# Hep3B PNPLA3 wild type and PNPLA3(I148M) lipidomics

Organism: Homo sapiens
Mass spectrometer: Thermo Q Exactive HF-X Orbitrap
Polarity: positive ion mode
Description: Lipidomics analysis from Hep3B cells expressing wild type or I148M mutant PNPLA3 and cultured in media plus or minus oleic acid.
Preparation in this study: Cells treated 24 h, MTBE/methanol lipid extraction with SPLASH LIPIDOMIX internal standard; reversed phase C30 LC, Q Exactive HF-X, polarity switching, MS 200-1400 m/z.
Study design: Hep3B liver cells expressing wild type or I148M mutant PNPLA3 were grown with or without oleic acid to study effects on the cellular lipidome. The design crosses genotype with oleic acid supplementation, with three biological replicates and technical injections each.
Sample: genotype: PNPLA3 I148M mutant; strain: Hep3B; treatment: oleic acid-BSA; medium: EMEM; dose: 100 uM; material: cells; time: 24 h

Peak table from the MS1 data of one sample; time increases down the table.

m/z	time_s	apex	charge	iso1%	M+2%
1531.4320	1303	2.1e6	-	-	-
674.6707	1304	3.7e6	-	-	-
1316.2952	1304	2.6e6	-	-	-
1352.2948	1304	1.3e6	-	-	-
1309.2520	1305	6.8e6	1	128	47
219.7605	1305	2.2e6	-	-	-
386.3774	1305	1.9e6	-	-	-
229.1949	1306	7.5e6	1	19	-
203.1793	1306	6.5e6	1	17	-
261.2575	1306	4.7e6	-	-	-
651.6072	1306	3.8e6	1	47	-
746.6567	1306	3.7e6	-	-	-
245.2261	1306	3.4e6	1	20	-
255.2105	1306	2.4e6	-	-	-
207.2106	1306	2.1e6	-	-	-
235.2418	1306	2.0e6	-	-	-
299.2731	1306	2.0e6	-	-	-
271.2418	1306	1.8e6	-	-	-
737.6957	1306	1.7e6	1	66	-
219.6492	1306	1.6e6	-	-	-
219.8722	1306	1.5e6	-	-	-
262.2608	1306	1.5e6	-	-	-
1061.9296	1306	1.4e6	-	-	-
231.2106	1306	1.3e6	-	-	-
247.2418	1307	7.4e6	1	21	-
233.2262	1307	7.2e6	1	16	-
219.2107	1307	6.2e6	1	19	-
201.1637	1307	6.0e6	1	14	-
367.2861	1307	5.7e6	-	-	-
371.4337	1307	5.6e6	-	-	-
217.1949	1307	5.3e6	1	22	22
313.2886	1307	5.1e6	1	27	-
221.2262	1307	3.1e6	-	-	-
327.3043	1307	2.9e6	-	-	-
205.1949	1307	2.8e6	-	-	-
285.2574	1307	2.7e6	-	-	-
368.2801	1307	2.1e6	-	-	-
674.5917	1307	2.0e6	-	-	-
658.5099	1307	1.5e6	-	-	-
372.4459	1307	1.3e6	-	-	-
370.2209	1307	1.2e6	-	-	-
241.1946	1307	1.2e6	-	-	-
403.2328	1307	7.5e5	-	-	-
218.9777	1308	3.0e6	-	-	-
673.5882	1308	2.8e6	-	-	-
219.0892	1308	2.5e6	-	-	-
369.3944	1308	2.4e6	-	-	-
218.8662	1308	2.1e6	3	54	-
218.9843	1308	1.5e6	-	-	-
329.8027	1308	1.0e6	-	-	-
724.6599	1308	1.0e6	-	-	-
218.8726	1308	9.9e5	-	-	-
330.0628	1308	7.3e5	-	-	-
1324.1838	1308	3.7e6	1	105	-
273.1847	1308	1.2e6	-	-	-
998.9103	1310	5.5e6	1	55	-
1333.2487	1310	3.8e6	1	85	-
1276.1898	1310	2.3e6	-	-	-
391.2834	1310	1.6e6	-	-	-
970.8853	1310	1.1e6	-	-	-
890.8530	1310	9.9e5	-	-	-
925.8185	1310	8.9e5	-	-	-
1005.8565	1310	8.6e5	-	-	-
760.5831	1310	7.8e5	-	-	-
256.2632	1310	6.9e5	-	-	-
672.5259	1310	6.1e5	-	-	-
852.7996	1310	5.8e5	-	-	-
663.4530	1311	4.2e6	-	-	-
1300.2620	1311	4.0e6	1	106	-
680.4797	1311	1.8e6	1	50	-
1958.8364	1311	1.8e6	-	-	-
1397.2822	1311	1.3e6	-	-	-
1027.9104	1311	9.6e5	-	-	-
724.5151	1311	6.7e5	-	-	-
639.5810	1311	5.5e5	-	-	-
1272.1544	1312	2.4e6	1	101	67
369.4848	1312	9.3e5	-	-	-
1034.9103	1313	8.5e6	1	70	-
1931.8194	1313	8.3e6	1	114	84
1897.7433	1313	4.3e6	1	75	-
301.2886	1313	3.0e6	1	24	-
683.6545	1313	2.8e6	-	-	-
210.3059	1313	2.4e6	-	-	-
1290.2100	1313	2.0e6	1	105	58
864.8380	1313	1.7e6	1	51	-
210.4175	1313	1.7e6	-	-	-
210.1944	1313	1.6e6	-	-	-
994.9398	1313	1.5e6	-	-	-
369.3081	1313	1.2e6	-	-	-
210.3121	1313	1.2e6	-	-	-
993.9359	1313	1.2e6	-	-	-
1024.9255	1313	1.1e6	1	92	-
665.6250	1313	9.0e5	-	-	-
1088.9556	1313	7.6e5	1	84	-
751.6359	1314	4.3e6	1	51	-
729.6570	1314	3.3e6	-	-	-
1996.8518	1314	2.0e6	1	81	-
217.1045	1314	1.1e6	-	-	-
723.5111	1314	9.7e5	-	-	-
285.2421	1314	7.0e5	-	-	-
1008.8938	1315	7.0e6	1	63	-
1476.3292	1315	4.0e6	-	-	-
1612.4970	1315	3.3e6	-	-	-
997.0524	1315	2.3e6	-	-	-
1411.2952	1315	2.2e6	1	96	-
631.5661	1315	1.7e6	-	-	-
603.5339	1316	7.9e6	1	48	27
1007.8402	1316	6.6e6	1	64	33
1716.5600	1316	4.8e6	-	-	-
978.9034	1316	3.5e6	-	-	-
246.7225	1316	2.3e6	-	-	-
659.5977	1316	1.4e6	-	-	-
1028.9579	1317	3.2e6	1	86	-
1027.9379	1317	2.8e6	-	-	-
246.7302	1317	1.5e6	-	-	-
1689.5413	1317	1.5e6	-	-	-
713.6526	1317	1.3e6	-	-	-
246.9736	1317	1.3e6	-	-	-
969.8875	1317	1.1e6	-	-	-
246.9808	1317	9.4e5	-	-	-
971.8799	1317	8.5e5	-	-	-
682.6535	1317	7.8e6	-	-	-
987.0057	1317	4.3e6	-	-	-
684.6115	1317	3.1e6	-	-	-
1935.7318	1317	1.7e6	-	-	-
874.7856	1317	1.3e6	-	-	-
600.4677	1317	1.2e6	-	-	-
496.4205	1317	1.1e6	-	-	-
214.3710	1317	1.0e6	-	-	-
394.3523	1317	9.0e5	-	-	-
746.5624	1317	9.0e5	-	-	-
688.5198	1317	6.7e5	-	-	-
577.5182	1318	6.8e6	1	46	-
683.6082	1318	4.2e6	-	-	-
969.6578	1318	3.8e6	-	-	-
953.2394	1318	2.6e6	-	-	-
970.6743	1318	2.5e6	-	-	-
1908.7179	1318	1.7e6	-	-	-
633.5810	1318	1.5e6	-	-	-
240.2189	1318	1.2e6	-	-	-
960.3470	1318	1.2e6	1	71	-
240.4767	1318	1.0e6	-	-	-
240.4700	1318	9.5e5	-	-	-
930.8477	1318	9.3e5	-	-	-
961.4200	1318	8.6e5	-	-	-
971.6935	1318	8.0e5	-	-	-
981.8235	1319	5.8e6	1	84	19
657.5927	1319	3.0e6	1	55	-
526.4312	1319	1.5e6	-	-	-
715.6595	1319	1.4e6	-	-	-
1625.5110	1319	1.3e6	1	83	-
1877.7413	1320	4.5e6	1	131	94
1310.2545	1320	2.5e6	-	-	-
551.5032	1320	1.9e6	-	-	-
700.6066	1320	1.7e6	-	-	-
1335.2657	1320	1.5e6	1	86	53
282.2790	1320	1.2e6	-	-	-
1599.4961	1320	1.2e6	-	-	-
639.5818	1320	1.1e6	-	-	-
584.4731	1320	1.1e6	-	-	-
352.2455	1320	1.1e6	-	-	-
743.6778	1320	7.2e5	-	-	-
233.7156	1320	6.6e5	-	-	-
1321.2479	1321	2.8e6	1	78	68
1017.8778	1321	1.2e6	1	63	-
942.8420	1321	5.9e5	-	-	-
233.7218	1321	5.8e5	-	-	-
777.6523	1322	2.1e6	1	36	-
1715.5602	1322	1.3e6	-	-	-
1438.3181	1322	1.3e6	-	-	-
935.9929	1322	1.2e6	-	-	-
371.3573	1322	1.1e6	-	-	-
878.8120	1322	1.0e6	-	-	-
1015.8676	1322	9.7e5	-	-	-
1027.9132	1322	8.9e5	-	-	-
1076.9622	1322	7.9e5	-	-	-
1068.9529	1322	7.8e5	-	-	-
482.4049	1323	1.6e6	-	-	-
1690.5439	1323	1.4e6	1	76	-
383.3305	1323	9.6e5	-	-	-
565.5664	1323	9.4e5	-	-	-
1437.3121	1323	8.7e5	-	-	-
989.8564	1323	7.3e5	-	-	-
1851.7239	1324	1.9e6	1	101	75
719.6490	1324	1.3e6	-	-	-
537.5352	1324	9.4e5	-	-	-
672.5251	1324	8.5e5	-	-	-
760.6942	1324	8.2e5	-	-	-
512.3005	1324	7.8e5	-	-	-
944.3090	1324	7.2e5	-	-	-
571.4608	1324	6.5e5	-	-	-
734.6804	1324	5.9e5	-	-	-
798.7115	1324	6.7e6	1	64	20
991.9166	1324	3.4e6	1	50	22
955.8078	1324	3.2e6	1	62	35
938.8930	1324	2.6e6	-	-	-
760.5837	1324	1.2e6	-	-	-
943.2941	1324	1.2e6	-	-	-
290.2687	1324	6.9e5	-	-	-
1079.9456	1324	6.4e5	-	-	-
849.7734	1324	5.7e5	-	-	-
635.5968	1325	4.4e6	1	34	-
607.5660	1325	2.0e6	1	38	-
579.5344	1325	1.4e6	1	41	-
549.4868	1325	1.4e6	-	-	-
1048.9253	1325	1.4e6	1	55	-
1050.9408	1325	1.3e6	1	63	-
575.5027	1325	1.1e6	1	47	-
1825.7118	1325	1.0e6	1	152	-
690.6468	1325	7.1e5	-	-	-
906.8422	1325	6.9e5	-	-	-
913.8188	1326	6.3e6	1	65	19
964.8956	1326	3.6e6	-	-	-
929.7906	1326	1.8e6	1	78	-
1917.7725	1326	6.8e5	1	107	-
1005.8826	1327	3.0e6	1	80	22
1027.9436	1327	2.8e6	1	69	27
702.6502	1327	2.5e6	-	-	-
967.8814	1327	2.1e6	-	-	-
1024.9255	1327	1.9e6	1	81	-
1022.9120	1327	1.1e6	1	66	-
1891.7585	1327	6.3e5	-	-	-
761.5868	1327	5.6e5	-	-	-
1295.2336	1328	1.7e6	1	111	55
1056.9516	1328	1.7e6	1	57	25
1021.8551	1328	8.3e5	-	-	-
429.3723	1328	7.7e5	-	-	-
663.6321	1329	1.3e6	-	-	-
1088.9566	1329	7.3e5	1	76	-
628.4993	1329	7.3e5	-	-	-
944.8983	1329	6.0e5	-	-	-
527.4342	1329	5.6e5	-	-	-
822.7539	1329	5.5e5	1	43	-
979.8659	1330	4.7e6	1	67	24
1030.9360	1330	2.1e6	1	63	28
995.8396	1330	1.2e6	1	62	26
1361.2815	1330	1.1e6	1	82	-
1004.9234	1331	9.5e5	1	57	-
1090.9733	1332	6.8e6	1	81	32
1026.9404	1332	2.6e6	-	-	-
953.8504	1332	2.0e6	1	64	18
968.8897	1333	1.4e6	-	-	-
998.9124	1334	1.2e6	-	-	-
675.6272	1334	1.1e6	1	57	-
918.8835	1334	2.8e6	1	71	19
217.1948	1334	7.4e5	-	-	-
1653.5410	1334	6.8e5	1	101	-
1047.9820	1335	3.9e6	1	78	32
1380.2453	1335	3.4e6	1	106	61
419.3152	1335	3.3e6	-	-	-
1349.2806	1335	2.6e6	1	110	54
1358.2695	1335	2.4e6	1	98	62
257.2261	1335	1.8e6	-	-	-
259.2418	1335	1.3e6	-	-	-
229.1950	1335	1.1e6	-	-	-
203.1793	1335	8.6e5	-	-	-
942.8836	1335	8.5e5	-	-	-
233.2261	1335	8.1e5	-	-	-
247.2416	1335	8.0e5	-	-	-
408.3681	1335	7.3e5	-	-	-
403.2322	1335	7.2e5	-	-	-
1396.2271	1335	6.7e5	-	-	-
201.1636	1335	6.6e5	-	-	-
313.2886	1335	5.5e5	-	-	-
1062.9406	1336	2.7e6	-	-	-
723.6774	1336	2.0e6	1	38	-
243.2107	1336	2.0e6	-	-	-
287.2730	1336	1.4e6	-	-	-
752.6905	1336	1.4e6	1	56	-
313.1430	1336	1.3e6	-	-	-
391.2836	1336	1.2e6	-	-	-
215.1793	1336	1.2e6	-	-	-
679.6355	1336	1.0e6	1	60	-
273.1845	1336	1.0e6	-	-	-
681.4830	1336	7.7e5	-	-	-
371.4344	1336	6.0e5	-	-	-
392.2874	1336	5.5e5	-	-	-
892.8680	1337	4.5e6	1	68	19
1693.5723	1337	3.3e6	1	147	79
1401.3114	1337	2.3e6	1	125	67
722.6804	1337	2.2e6	-	-	-
725.6873	1337	2.2e6	1	54	-
985.8807	1337	2.2e6	-	-	-
619.6017	1337	1.3e6	1	48	-
760.6721	1337	1.2e6	-	-	-
631.5650	1337	1.2e6	-	-	-
1005.8584	1337	9.0e5	-	-	-
509.4745	1337	5.8e5	-	-	-
424.3627	1337	5.7e5	-	-	-
748.6958	1338	3.7e6	1	57	-
1699.5303	1338	1.1e6	-	-	-
452.3943	1338	7.7e5	-	-	-
399.2500	1338	6.6e5	-	-	-
743.6404	1338	5.6e5	-	-	-
745.6562	1339	7.7e6	1	51	-
1070.9676	1339	7.4e6	1	80	38
715.6596	1339	6.7e6	1	46	15
703.6257	1339	5.9e6	-	-	-
1035.8717	1339	5.1e6	1	78	41
665.6547	1339	3.8e6	-	-	-
1036.9262	1339	3.5e6	1	86	-
603.5343	1339	3.1e6	-	-	-
1056.9880	1339	2.7e6	1	64	-
1055.9692	1339	1.9e6	-	-	-
1005.5580	1339	1.6e6	-	-	-
1024.4561	1339	1.5e6	-	-	-
593.5867	1339	1.1e6	-	-	-
714.6581	1339	1.0e6	-	-	-
1025.4746	1339	9.7e5	-	-	-
253.7305	1339	9.6e5	-	-	-
1006.5477	1339	8.2e5	-	-	-
253.7383	1339	7.6e5	-	-	-
1054.9714	1339	7.5e5	-	-	-
667.6618	1339	6.0e5	-	-	-
371.3152	1339	5.8e5	-	-	-
253.9890	1339	5.7e5	-	-	-
1985.8355	1340	3.9e6	1	103	78
668.6165	1340	2.0e6	-	-	-
605.5489	1340	1.3e6	-	-	-
384.3255	1340	1.3e6	-	-	-
1667.5583	1340	1.1e6	1	143	77
851.7882	1340	8.8e5	-	-	-
716.6301	1340	6.0e5	-	-	-
481.4429	1340	5.6e5	-	-	-
1044.9519	1341	8.3e6	1	70	31
1010.8583	1341	3.9e6	-	-	-
577.5187	1341	3.0e6	1	51	-
1959.8175	1341	2.9e6	1	183	96
989.0470	1341	2.7e6	-	-	-
989.0198	1341	2.4e6	1	62	-
1031.9743	1341	1.8e6	-	-	-
866.8519	1341	1.8e6	1	58	-
1745.6032	1341	1.2e6	1	97	87
247.4777	1341	5.9e5	-	-	-
998.0797	1342	1.9e6	-	-	-
979.8990	1342	1.9e6	-	-	-
999.0953	1342	1.2e6	-	-	-
732.5490	1342	8.1e5	-	-	-
1427.3269	1343	3.1e6	1	113	59
666.6582	1343	2.0e6	-	-	-
779.6685	1343	1.3e6	-	-	-
747.6608	1343	1.2e6	-	-	-
1006.8612	1343	1.0e6	-	-	-
661.6134	1343	9.5e5	-	-	-
579.5343	1343	8.7e5	-	-	-
1720.5893	1343	5.8e5	-	-	-
723.6011	1344	4.9e6	1	62	19
670.6496	1344	4.1e6	1	64	-
1328.2205	1344	2.3e6	1	91	48
383.3669	1344	1.6e6	1	35	-
1981.8411	1344	1.5e6	-	-	-
257.2261	1344	9.7e5	-	-	-
243.2107	1344	9.5e5	-	-	-
1975.8816	1344	6.5e6	1	145	108
1306.2367	1344	2.9e6	1	101	-
800.7279	1344	1.9e6	1	70	37
980.8873	1344	1.3e6	-	-	-
420.3181	1344	1.2e6	-	-	-
1363.2939	1344	1.2e6	1	110	54
723.5109	1344	9.7e5	-	-	-
259.2417	1344	7.4e5	-	-	-
1641.5428	1345	2.4e6	1	120	91
1646.4958	1345	8.4e5	1	126	98
400.3207	1345	5.5e5	-	-	-
1012.9255	1346	8.3e6	1	69	-
1009.8554	1346	5.6e6	-	-	-
603.5340	1346	3.8e6	1	42	-
990.0502	1346	2.1e6	-	-	-
1011.8590	1346	2.0e6	-	-	-
1962.8289	1346	1.4e6	-	-	-
1615.5234	1346	1.1e6	1	123	81
1032.9768	1346	7.7e5	-	-	-
247.2267	1346	7.3e5	-	-	-
1000.1107	1346	6.4e5	-	-	-
1102.0521	1346	5.5e5	-	-	-
214.3747	1347	1.4e6	-	-	-
285.2422	1347	8.2e5	-	-	-
1933.8039	1348	4.1e6	1	122	89
577.5185	1348	3.7e6	1	43	-
1092.9886	1348	1.9e6	1	85	-
931.8507	1348	6.6e5	-	-	-
708.6088	1348	6.4e5	-	-	-
986.8850	1348	6.0e5	-	-	-
240.7231	1348	5.5e5	-	-	-
1018.9358	1349	8.1e6	1	70	25
983.8331	1349	3.3e6	1	63	28
1907.7889	1349	3.2e6	1	145	101
971.7016	1349	1.6e6	-	-	-
954.2366	1349	1.5e6	-	-	-
972.7218	1349	1.1e6	-	-	-
955.2281	1349	1.1e6	-	-	-
512.4156	1350	8.8e5	-	-	-
663.6278	1351	5.8e6	1	49	-
1881.7701	1351	1.7e6	1	137	82
707.6054	1351	1.3e6	-	-	-
234.0971	1351	1.2e6	-	-	-
906.8845	1351	1.1e6	1	56	-
1078.9757	1351	6.0e5	1	98	-
992.9208	1352	4.2e6	1	61	26
957.8246	1352	2.4e6	1	64	25
